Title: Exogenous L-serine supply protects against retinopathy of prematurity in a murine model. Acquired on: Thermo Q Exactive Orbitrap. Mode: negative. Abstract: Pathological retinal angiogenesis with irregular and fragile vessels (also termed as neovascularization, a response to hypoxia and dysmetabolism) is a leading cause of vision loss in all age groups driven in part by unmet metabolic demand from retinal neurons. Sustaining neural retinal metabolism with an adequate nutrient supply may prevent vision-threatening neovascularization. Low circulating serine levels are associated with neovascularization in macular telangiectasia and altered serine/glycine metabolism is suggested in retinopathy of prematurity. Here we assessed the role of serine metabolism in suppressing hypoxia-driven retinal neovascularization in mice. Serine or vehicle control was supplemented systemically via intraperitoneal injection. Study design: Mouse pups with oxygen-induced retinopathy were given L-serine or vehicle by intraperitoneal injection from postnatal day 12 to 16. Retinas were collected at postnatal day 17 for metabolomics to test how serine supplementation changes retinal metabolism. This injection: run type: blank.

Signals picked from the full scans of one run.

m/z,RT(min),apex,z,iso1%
150.946,15.96,5.5e3,-,-
84.797,15.96,5.5e3,-,-
94.996,15.98,2.3e4,-,-
300.903,15.98,6.1e3,-,-
119.024,16.00,8.6e3,-,-
228.957,16.00,6.3e3,-,-
136.014,16.00,5.7e3,-,-
172.915,16.03,2.1e4,-,-
188.938,16.03,1.7e4,-,-
262.906,16.03,9.1e3,-,-
172.061,16.03,8.0e3,-,-
125.034,16.03,7.1e3,-,-
188.056,16.03,5.7e3,-,-
228.930,16.05,1.2e4,-,-
316.877,16.05,6.8e3,-,-
170.081,16.07,5.9e3,-,-
154.911,16.09,9.6e3,-,-
238.899,16.09,7.7e3,-,-
274.880,16.09,6.5e3,-,-
162.959,16.12,2.4e4,-,-
294.894,16.12,5.5e3,-,-
156.954,16.14,1.7e4,-,-
218.975,16.14,1.1e4,-,-
195.938,16.14,1.0e4,-,-
278.880,16.14,5.5e3,-,-
94.996,16.16,2.8e4,-,-
147.028,16.16,1.2e4,-,-
119.039,16.16,9.0e3,-,-
197.996,16.16,8.6e3,-,-
222.079,16.16,6.2e3,-,-
235.169,16.16,5.8e3,-,-
277.999,16.16,5.6e3,-,-
136.935,16.19,1.6e4,-,-
76.981,16.19,7.2e3,-,-
270.879,16.19,6.4e3,-,-
173.961,16.19,6.3e3,-,-
160.948,16.19,6.3e3,-,-
197.992,16.21,2.4e4,-,-
234.931,16.21,2.3e4,-,-
204.912,16.21,2.1e4,-,-
